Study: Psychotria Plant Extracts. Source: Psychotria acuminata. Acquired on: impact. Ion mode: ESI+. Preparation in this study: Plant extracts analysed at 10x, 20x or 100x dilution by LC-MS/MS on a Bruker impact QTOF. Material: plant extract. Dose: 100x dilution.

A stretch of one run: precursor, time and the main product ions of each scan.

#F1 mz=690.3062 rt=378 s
164.0710:23 178.0862:21 208.0965:14 223.1433:29 240.1216:17 279.0947:15 293.1122:13 294.0964:77 296.1130:26 307.1610:18 308.1120:100 309.1128:12 310.1160:10 336.1567:22 337.1372:22 351.1537:42 352.1557:20 381.1839:11

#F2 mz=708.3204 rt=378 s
164.0706:16 178.0845:31 221.1274:18 249.1268:15 280.0827:24 280.1171:26 282.1293:14 292.1646:15 293.1121:47 293.1619:15 294.0942:38 308.1111:100 309.1156:21 311.1244:18 326.1251:23 336.1545:70 351.1530:67 352.1544:18

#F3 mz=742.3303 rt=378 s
141.0567:5 147.0456:6 179.0699:28 180.1022:58 181.1067:8 190.0877:6 208.0965:60 209.1017:9 211.0962:14 212.1305:7 222.1113:18 240.1227:100 241.1261:12 312.1422:5 336.1530:6 340.1543:6 402.1754:9 410.1438:7

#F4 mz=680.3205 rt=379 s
164.0714:44 178.0855:20 179.0656:19 190.0862:29 208.0947:23 209.0973:18 210.1062:18 211.0986:22 222.0699:24 236.0956:20 240.1219:29 252.0859:100 253.0951:17 254.1010:49 279.0948:16 280.0948:31 295.1032:25 323.1525:14

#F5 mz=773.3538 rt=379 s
165.0534:13 179.0715:95 180.0765:21 180.1028:72 181.0883:29 190.0880:20 208.0965:48 209.1008:16 211.0979:37 212.1305:26 222.1113:36 223.1171:15 240.1214:83 241.1241:15 254.1373:100 255.1389:16 264.1212:13 773.3571:15

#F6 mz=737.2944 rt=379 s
152.1116:12 165.0540:22 179.0686:45 180.1029:54 208.0968:94 209.0718:13 212.1266:13 222.1113:18 240.1229:100 293.1171:18 308.1137:13 340.1496:15 359.1066:14 377.1114:44 391.1287:43 392.1265:19 409.1397:56 410.1405:12

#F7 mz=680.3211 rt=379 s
164.0720:13 170.0974:14 179.0851:11 190.0872:27 208.0974:27 211.0994:15 222.0776:27 252.0874:100 253.0930:17 254.1008:37 266.1015:25 279.0949:14 280.0790:17 280.1182:11 294.0990:24 294.1695:11 309.1428:18 337.1415:11

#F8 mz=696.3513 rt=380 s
178.0837:9 222.0753:11 236.0921:6 238.1066:10 266.1023:21 268.1171:100 269.1219:28 276.0874:6 279.0991:8 280.1188:7 293.1089:12 293.1516:9 294.0975:40 295.0988:9 298.1263:7 336.1540:10 337.1416:35 352.1473:8

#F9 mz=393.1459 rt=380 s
114.0505:17 117.0705:26 118.0655:16 130.0670:32 134.9074:18 144.0806:36 207.0860:16 235.0926:16 247.1229:22 249.1389:34 265.1362:17 270.0904:26 275.1193:29 290.0942:20 291.1213:24 293.1281:100 321.0985:16 337.1172:17

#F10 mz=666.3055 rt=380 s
164.0703:17 190.0832:16 204.1056:16 208.0946:19 222.1117:30 236.0910:100 240.1222:38 247.1441:16 248.1443:23 252.0895:23 254.1008:17 262.1217:15 265.1484:25 266.1018:76 270.0934:31 284.1127:21 285.1124:15 309.1427:30

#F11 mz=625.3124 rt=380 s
147.0410:19 151.0789:22 167.0725:27 179.0704:58 196.0970:100 197.0992:25 208.0964:34 211.0968:43 222.1133:40 229.1032:59 240.1222:18 254.1011:25 254.1347:34 268.1172:23 272.1521:28 322.1409:23 352.1535:19 401.2058:20

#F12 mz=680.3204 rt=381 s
164.0695:38 178.0886:18 190.0878:26 204.0710:16 210.1159:17 235.1142:17 236.0891:19 252.0880:100 253.0919:17 254.0998:87 266.0996:34 279.1264:16 280.1171:38 281.1001:28 294.0964:19 309.1393:28 323.1467:26 574.2984:16

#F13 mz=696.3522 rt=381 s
178.0854:11 208.1013:9 222.0743:20 266.1022:65 268.1165:100 269.1202:23 280.0801:10 280.1097:16 282.1209:11 292.1665:11 293.1129:21 294.0969:75 295.0997:17 298.0901:19 312.1101:9 336.1524:9 337.1390:49 338.1413:10

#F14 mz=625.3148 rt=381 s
144.0817:25 149.0645:24 155.0699:32 166.0855:27 167.0698:30 179.0695:68 181.0869:31 194.1140:23 196.0978:72 208.0970:87 211.0948:42 222.1114:96 229.1046:100 240.1227:77 243.1179:41 254.1080:32 254.1395:81 272.1496:55

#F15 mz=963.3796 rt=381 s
96.0000:12 99.8939:13 144.0815:13 167.0390:12 179.0697:13 200.2383:15 208.0965:77 211.0942:27 239.8661:13 240.1236:100 241.1211:40 249.1146:15 254.1380:33 255.1455:19 272.1490:21 368.1069:12 746.8178:12 963.3792:31

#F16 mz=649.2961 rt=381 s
155.0684:25 179.0708:41 204.1014:32 208.0967:39 212.1025:25 213.1026:32 222.0769:54 222.1102:31 243.1207:38 244.1239:43 245.1265:29 247.1441:40 251.1557:24 252.0864:100 253.0895:27 254.0993:30 266.1012:69 309.1447:34

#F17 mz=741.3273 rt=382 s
138.0557:8 141.0547:15 144.0838:5 165.0549:4 179.0713:19 180.1016:44 190.0880:6 208.0973:100 209.1006:13 211.0958:33 212.1280:6 222.1124:14 240.1232:99 241.1270:19 322.1451:6 340.1542:8 402.1771:5 741.3230:6

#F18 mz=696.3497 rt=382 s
178.0894:15 208.0958:15 222.0767:29 236.0898:15 238.0995:16 249.1545:12 266.1017:81 267.1038:23 268.1176:100 269.1208:12 292.1620:15 293.1120:14 294.0975:56 295.1050:20 298.0907:22 336.1545:10 337.1400:48 338.1398:14

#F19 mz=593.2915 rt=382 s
141.0549:22 144.0819:28 149.0640:17 164.0714:53 165.0600:24 178.0872:32 179.0715:56 180.1038:32 197.0845:18 208.0974:95 211.0968:87 221.1269:17 222.1135:36 224.0953:16 226.1085:27 240.1225:100 241.1280:20 322.1461:24

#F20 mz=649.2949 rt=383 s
144.0818:13 179.0677:17 180.0698:16 182.0793:15 190.0858:23 208.0972:18 211.0956:17 222.0754:54 236.0916:16 244.1261:25 245.1299:18 247.1434:18 252.0867:100 254.1037:16 266.1022:44 277.1158:16 280.1218:18 309.1383:20

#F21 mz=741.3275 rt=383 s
138.0561:7 141.0545:29 144.0799:8 165.0549:8 179.0710:22 180.1024:39 208.0973:88 209.1000:15 211.0961:45 222.1145:9 240.1233:100 241.1273:23 322.1431:9 340.1532:8 391.1296:9 402.1783:7 409.1397:9 741.3260:6

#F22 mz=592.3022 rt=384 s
149.0603:24 164.0711:100 165.0762:20 166.0889:22 170.0943:24 171.0976:24 178.0870:22 179.0692:21 190.0906:19 194.0847:21 196.0982:43 197.1020:20 208.0958:46 211.0980:30 222.1152:33 225.0731:22 240.1236:57 254.0970:51

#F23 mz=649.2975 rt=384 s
164.0725:9 167.0797:9 190.0867:19 204.1045:12 208.0980:10 210.1131:8 211.0966:10 222.0737:12 243.1262:9 244.1253:9 245.1306:13 251.1531:8 252.0861:100 253.0902:16 254.1012:25 266.0995:28 309.1422:9 310.1467:9

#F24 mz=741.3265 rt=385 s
141.0560:35 165.0545:18 179.0694:26 180.1022:28 208.0969:77 209.1004:17 211.0961:45 222.1143:12 240.1235:100 359.1022:33 377.1118:45 378.1145:17 391.1278:84 392.1303:24 409.1385:78 410.1402:21 721.2857:11 739.3098:16

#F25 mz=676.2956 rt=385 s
164.0703:18 178.0854:49 208.0988:18 210.1141:17 221.0887:20 223.1106:18 240.1211:22 249.1234:18 272.1483:70 279.0981:52 280.0801:43 280.1154:20 281.1255:17 292.1633:60 293.1131:82 294.0970:100 336.1553:48 337.1453:17

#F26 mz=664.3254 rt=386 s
164.0674:9 165.0744:8 168.0772:10 170.0906:10 192.1039:10 222.0771:21 222.1122:8 236.0927:100 237.0932:20 240.1196:8 250.1060:22 252.0862:14 254.1342:8 266.0989:58 268.1197:12 274.1565:10 293.1489:11 309.1442:12

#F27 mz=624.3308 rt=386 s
140.0716:16 144.0812:17 167.0710:22 179.0702:21 196.0965:100 197.0976:31 211.0928:17 222.0791:31 222.1126:31 223.1115:24 226.1103:15 229.1089:18 240.1206:19 254.1388:41 282.1225:14 352.1609:15 384.1836:16 398.2012:15

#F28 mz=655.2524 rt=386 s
165.0546:13 181.0704:13 222.1242:17 289.0605:27 289.0923:22 307.0712:16 321.0837:13 331.0992:14 341.0951:18 359.0980:51 363.1365:17 373.1098:13 377.1111:38 378.1169:21 391.1279:73 392.1279:25 409.1389:100 410.1415:23

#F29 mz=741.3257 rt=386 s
141.0534:11 165.0555:18 180.1037:23 208.0966:100 209.1026:12 211.0971:23 222.1156:11 240.1227:60 241.1240:11 307.0788:11 308.1113:14 313.0927:10 351.1525:12 377.1125:14 391.1297:39 392.1297:13 409.1397:37 410.1400:17

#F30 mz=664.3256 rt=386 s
164.0723:7 170.0943:9 178.0784:10 190.0850:7 222.0759:18 223.0734:7 236.0913:100 237.0939:16 250.1057:17 261.1644:8 264.1266:7 265.1536:9 266.1009:38 267.1030:7 268.1167:13 270.0967:7 292.1161:8 293.1483:8

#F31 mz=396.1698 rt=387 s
128.0480:11 143.0714:23 144.0811:100 170.0976:13 180.0722:12 181.0748:12 193.0740:10 208.0935:10 209.0737:14 218.0772:12 237.0852:16 245.1006:10 262.1121:11 263.0719:12 289.0634:12 324.1188:12 332.1077:11 392.1385:10

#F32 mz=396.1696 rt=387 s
117.0686:10 143.0745:12 144.0822:100 145.0826:17 146.0644:11 167.0792:10 168.0796:9 180.0679:11 181.0762:12 183.0963:17 205.0775:11 217.0857:12 233.0704:9 257.1075:10 261.0665:9 275.0768:10 289.0590:15 372.1397:10

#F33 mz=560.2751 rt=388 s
146.0600:12 152.0699:9 158.0972:18 166.0889:19 174.9160:9 178.0858:100 192.0708:9 221.1274:31 222.1274:27 240.1512:9 274.8952:8 277.0940:8 291.1256:10 334.1396:11 345.1268:10 352.1623:14 380.1209:9 392.1466:9

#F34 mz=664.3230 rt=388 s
208.1006:21 222.0735:24 224.1231:11 236.0918:100 237.0949:20 238.1040:13 240.1245:13 250.1078:18 251.1144:11 254.1357:10 266.1016:55 268.1183:17 272.1467:11 280.1156:14 293.1513:25 309.1411:10 393.1723:10 516.2262:10

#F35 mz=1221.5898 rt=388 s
105.0695:12 133.0690:13 211.0956:92 212.0985:21 222.1104:15 243.1229:48 244.1236:16 386.2179:12 438.6764:14 579.2783:14 580.2834:15 597.4545:13 611.2929:100 612.2853:28 613.2989:14 643.3229:52 644.3318:35 983.2955:13

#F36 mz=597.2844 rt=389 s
138.0557:12 141.0568:9 154.0849:12 165.0546:21 179.0697:33 180.1010:15 181.0845:10 208.0965:100 209.1006:14 211.0985:20 222.1137:30 226.1070:52 229.1089:12 240.1235:97 241.1290:18 254.1367:10 258.1314:34 340.1507:11

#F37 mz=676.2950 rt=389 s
139.0412:12 164.0680:27 166.0893:14 178.0881:19 211.0962:13 236.0903:18 250.1054:16 264.1226:31 266.1045:31 272.1477:39 280.0819:100 281.0812:16 284.1112:25 292.1670:17 294.0947:57 309.1471:15 336.1550:14 337.1373:16

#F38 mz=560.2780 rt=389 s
118.0632:10 128.9255:12 136.0819:10 146.0623:27 151.9929:10 158.0596:10 166.0871:14 171.0784:10 178.0869:100 179.0942:15 184.1015:11 189.1039:13 194.1262:11 206.0818:11 221.1272:49 351.1776:15 352.1494:14 381.1848:15

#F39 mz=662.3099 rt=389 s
140.0739:13 164.0736:12 194.1115:10 208.0968:10 222.0738:32 223.1132:11 224.1241:11 236.0925:100 237.0968:13 238.1086:19 240.1208:12 249.1546:16 250.1059:26 266.1028:54 268.1160:27 280.1182:18 281.1202:11 293.1493:13

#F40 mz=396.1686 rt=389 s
138.0929:16 139.0322:12 143.0760:21 144.0817:100 163.0401:15 181.0759:24 193.0766:12 208.1106:14 226.0720:22 249.1111:16 262.0604:13 289.0574:18 294.0916:13 327.9964:13 342.1309:14 357.9479:16 369.1294:13 383.1107:17

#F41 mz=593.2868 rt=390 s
138.0538:16 140.0707:13 151.0723:10 152.1066:9 164.0721:23 165.0550:11 165.0733:10 170.0955:14 178.0841:18 179.0672:26 208.0965:100 209.1019:9 211.0962:14 226.1061:33 240.1242:88 258.1307:16 304.1307:10 322.1334:13

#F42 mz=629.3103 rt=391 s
138.0558:19 139.0405:24 147.0443:24 162.0926:40 165.0576:26 179.0705:43 208.0970:75 211.0975:55 222.1099:44 226.1071:31 229.1076:53 236.0951:29 240.1226:100 241.1245:31 254.1389:47 258.1339:33 352.1510:27 629.3065:23

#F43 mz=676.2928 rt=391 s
140.0693:8 164.0711:12 178.0852:12 179.0728:8 234.0808:8 254.0994:9 266.1017:7 280.0815:100 280.1154:10 281.0862:16 282.0952:14 284.1150:9 292.1620:8 293.1128:7 294.0957:37 309.1446:12 336.1597:8 337.1405:11

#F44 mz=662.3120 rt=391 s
164.0716:33 208.0941:27 211.0945:18 222.0801:71 223.0812:18 224.0812:18 236.0919:85 237.0915:28 238.1068:28 250.1066:19 264.1224:21 266.1023:100 267.1118:19 268.1181:29 272.1465:21 280.1208:19 293.1465:28 307.1440:20

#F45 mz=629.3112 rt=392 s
138.0538:19 141.0554:19 167.0737:25 179.0707:100 180.0751:29 181.0847:20 193.0822:20 208.0965:53 211.0952:33 222.1122:86 226.1080:18 229.1065:59 240.1244:81 254.1373:59 258.1318:27 272.1473:31 352.1625:31 370.1675:20

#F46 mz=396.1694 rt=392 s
117.0709:9 143.0731:12 144.0816:100 145.0832:14 170.0941:17 180.0695:11 181.0756:10 184.1017:10 206.0823:8 233.0736:11 263.0860:10 264.0887:8 283.0560:9 289.0591:11 295.1146:8 313.1063:9 321.0925:11 335.1214:8

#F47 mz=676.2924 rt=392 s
178.0865:28 179.0668:18 222.1072:25 240.1251:29 248.0935:20 249.1266:20 250.1086:27 264.1227:18 272.1510:72 280.0813:100 281.0878:28 281.1156:22 282.0999:26 292.1672:18 293.1089:21 294.0965:87 295.1009:20 337.1424:37

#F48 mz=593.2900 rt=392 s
138.0580:11 139.0409:9 149.0612:8 164.0711:49 170.0984:8 178.0856:22 179.0733:21 180.1031:23 208.0965:100 209.1010:8 211.0968:17 221.1272:8 222.1128:12 224.0945:10 226.1058:21 240.1230:55 258.1340:13 322.1459:20

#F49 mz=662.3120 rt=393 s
222.0758:67 222.1177:15 223.0809:15 236.0933:100 237.0960:26 238.1054:22 240.1232:20 250.1042:18 251.1071:15 261.1562:28 266.1020:81 267.1039:26 268.1161:37 280.1179:20 281.1237:28 293.1483:15 309.1605:15 335.1776:20

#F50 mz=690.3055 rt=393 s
146.0597:6 152.0708:6 164.0717:44 165.0739:6 166.0876:7 178.0865:21 221.1282:8 223.1445:22 264.1189:6 294.0976:100 295.0986:21 296.1145:7 307.1645:15 308.1132:51 309.1153:13 351.1539:27 352.1555:6 353.1557:7

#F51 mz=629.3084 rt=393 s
139.0397:32 144.0773:25 165.0593:29 179.0701:100 180.1060:24 181.0858:24 190.0866:28 194.1149:42 208.0959:48 222.1129:64 226.1026:24 229.1071:87 240.1235:73 250.1063:35 254.1374:95 293.1487:27 353.1589:26 370.1679:29

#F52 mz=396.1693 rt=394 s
115.0547:7 118.0712:7 130.0661:9 143.0735:10 144.0820:100 168.0800:7 181.0791:11 183.0878:7 226.0744:7 245.0977:7 263.0834:12 287.0774:9 289.0606:18 298.1016:7 311.0756:7 321.0855:15 323.0988:7 372.1376:10

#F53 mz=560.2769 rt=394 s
101.0851:12 134.0628:13 144.0815:23 146.0569:12 150.0567:20 164.0731:21 167.0932:13 178.0879:100 179.0906:25 182.0847:18 220.1160:13 221.1303:35 347.8167:12 364.1656:12 369.1511:15 370.1606:13 416.6831:18 560.2805:14

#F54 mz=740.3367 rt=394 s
146.0609:13 178.0848:20 182.0810:14 223.1424:17 240.1245:16 262.0956:13 294.1006:26 296.1140:16 307.1610:25 308.1115:100 308.2061:14 310.1309:16 337.1394:18 339.0937:18 340.1449:16 351.1515:48 352.1648:33 377.1114:33

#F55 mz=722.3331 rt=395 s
152.0706:6 166.0848:5 178.0861:28 179.0928:5 196.0962:7 221.1290:7 223.1434:14 236.0926:4 275.1405:5 296.1129:9 307.1632:12 308.1130:100 308.1643:4 309.1163:17 326.1237:26 340.1389:5 351.1551:61 352.1564:14

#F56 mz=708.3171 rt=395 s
178.0859:19 224.0929:6 249.1606:12 282.1321:9 293.1465:15 294.0967:100 295.1006:30 296.1511:9 307.1612:6 308.1084:11 309.1202:6 312.1079:39 326.1245:11 336.1556:10 337.1390:65 338.1382:19 351.1550:9 352.1548:6

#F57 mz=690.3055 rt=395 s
152.0689:13 164.0692:51 178.0867:53 179.0966:11 221.1309:14 223.1429:16 224.1444:10 264.1272:18 294.0988:98 295.1012:10 296.1097:12 307.1597:18 308.1122:100 309.1158:16 351.1551:38 352.1584:17 393.1812:13 646.3082:10

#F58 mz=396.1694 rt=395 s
128.0638:15 143.0729:29 144.0813:100 145.0844:13 180.0700:14 181.0743:10 182.0775:13 187.0406:10 233.0677:12 256.0985:9 263.0795:11 289.0554:17 299.1229:11 321.0880:12 334.1360:9 365.1232:12 372.1425:10 373.1282:11

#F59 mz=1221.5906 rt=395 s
141.0539:10 153.1073:8 179.0677:15 208.0994:10 211.0967:97 212.0983:8 240.1219:9 243.1226:24 254.1394:16 268.1537:8 272.1444:8 466.2060:8 535.5041:8 579.2589:8 611.2933:100 612.3019:33 613.2811:12 643.3177:11

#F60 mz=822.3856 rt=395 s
134.0304:9 164.0695:22 180.1026:8 183.9427:7 190.0879:7 222.1483:7 224.1321:16 264.1233:100 265.1271:18 266.1028:15 266.1435:22 267.1043:12 299.1295:9 313.1275:8 341.1600:13 393.1880:13 405.1326:8 593.2736:8
